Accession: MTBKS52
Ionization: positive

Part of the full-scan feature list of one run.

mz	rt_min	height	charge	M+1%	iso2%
365.872	16.52	1.7e1	-	-	-
271.167	16.52	7.3e0	-	-	-
581.531	16.53	5.1e1	-	-	-
554.517	16.53	5.0e1	-	-	-
616.518	16.53	4.8e1	-	-	-
540.504	16.53	4.7e1	-	-	-
567.508	16.53	3.5e1	-	-	-
813.452	16.53	3.3e1	-	-	-
746.681	16.53	1.9e1	-	-	-
112.093	16.53	1.8e1	-	-	-
149.934	16.53	1.2e1	-	-	-
664.619	16.54	3.9e1	-	-	-
215.121	16.54	3.8e1	-	-	-
146.984	16.54	3.2e1	-	-	-
684.575	16.54	2.7e1	-	-	-
547.438	16.54	1.6e1	-	-	-
637.592	16.55	4.0e1	-	-	-
535.460	16.55	2.6e1	-	-	-
103.961	16.55	2.2e1	-	-	-
599.471	16.55	1.8e1	-	-	-
139.989	16.55	1.6e1	-	-	-
406.295	16.55	1.2e1	-	-	-
582.550	16.56	5.4e1	1	58	-
644.555	16.56	5.1e1	-	-	-
633.559	16.56	3.8e1	-	-	-
589.501	16.56	3.5e1	-	-	-
510.457	16.56	3.4e1	-	-	-
656.551	16.56	3.0e1	-	-	-
362.911	16.56	2.3e1	-	-	-
518.432	16.56	2.2e1	-	-	-
471.302	16.56	2.0e1	-	-	-
143.962	16.56	1.6e1	-	-	-
603.507	16.57	3.7e1	-	-	-
551.489	16.57	3.3e1	-	-	-
587.474	16.57	2.8e1	-	-	-
662.594	16.57	5.3e1	-	-	-
646.571	16.57	4.9e1	-	-	-
593.526	16.57	4.3e1	-	-	-
273.159	16.57	4.1e1	-	-	-
565.503	16.57	3.5e1	-	-	-
508.446	16.57	2.5e1	-	-	-
741.650	16.57	1.1e1	-	-	-
614.516	16.58	4.0e1	-	-	-
651.619	16.58	2.8e1	-	-	-
186.147	16.58	2.3e1	-	-	-
301.142	16.58	1.1e1	-	-	-
673.446	16.58	9.2e0	-	-	-
822.454	16.58	9.1e0	-	-	-
588.505	16.59	4.2e1	-	-	-
158.963	16.59	3.6e1	-	-	-
229.129	16.59	3.0e1	-	-	-
612.457	16.59	1.9e1	-	-	-
401.914	16.59	1.8e1	-	-	-
157.085	16.59	9.4e0	-	-	-
664.609	16.60	5.2e1	-	-	-
623.571	16.60	4.2e1	-	-	-
577.502	16.60	3.5e1	-	-	-
510.464	16.60	3.0e1	-	-	-
521.440	16.60	1.5e1	-	-	-
638.597	16.61	4.9e1	-	-	-
579.522	16.61	4.3e1	-	-	-
560.481	16.61	3.2e1	-	-	-
549.468	16.61	2.7e1	-	-	-
609.570	16.62	3.6e1	-	-	-
591.517	16.62	3.3e1	-	-	-
561.475	16.62	2.6e1	-	-	-
136.026	16.62	1.3e1	-	-	-
171.140	16.62	6.5e0	-	-	-
652.614	16.63	4.3e1	-	-	-
593.536	16.63	4.3e1	-	-	-
441.279	16.63	3.6e1	-	-	-
589.509	16.63	3.2e1	-	-	-
534.466	16.63	2.8e1	-	-	-
690.618	16.63	5.1e1	-	-	-
567.522	16.63	3.5e1	-	-	-
656.561	16.63	3.5e1	-	-	-
635.585	16.63	3.5e1	-	-	-
542.530	16.63	2.5e1	-	-	-
457.292	16.63	1.8e1	-	-	-
112.088	16.63	1.2e1	-	-	-
664.624	16.64	2.8e1	-	-	-
546.465	16.64	2.3e1	-	-	-
642.552	16.65	3.3e1	-	-	-
716.634	16.65	2.7e1	-	-	-
506.433	16.65	1.4e1	-	-	-
624.595	16.66	5.0e1	-	-	-
562.497	16.66	4.7e1	-	-	-
621.570	16.66	3.6e1	-	-	-
522.462	16.66	2.3e1	-	-	-
173.077	16.66	1.0e1	-	-	-
574.489	16.67	3.9e1	-	-	-
659.571	16.67	2.9e1	-	-	-
549.479	16.67	2.2e1	-	-	-
627.161	16.67	1.0e1	-	-	-
616.522	16.68	4.6e1	-	-	-
617.528	16.68	4.0e1	-	-	-
704.626	16.68	3.0e1	-	-	-
496.443	16.68	2.5e1	-	-	-
482.430	16.68	2.2e1	-	-	-
485.335	16.68	2.2e1	-	-	-
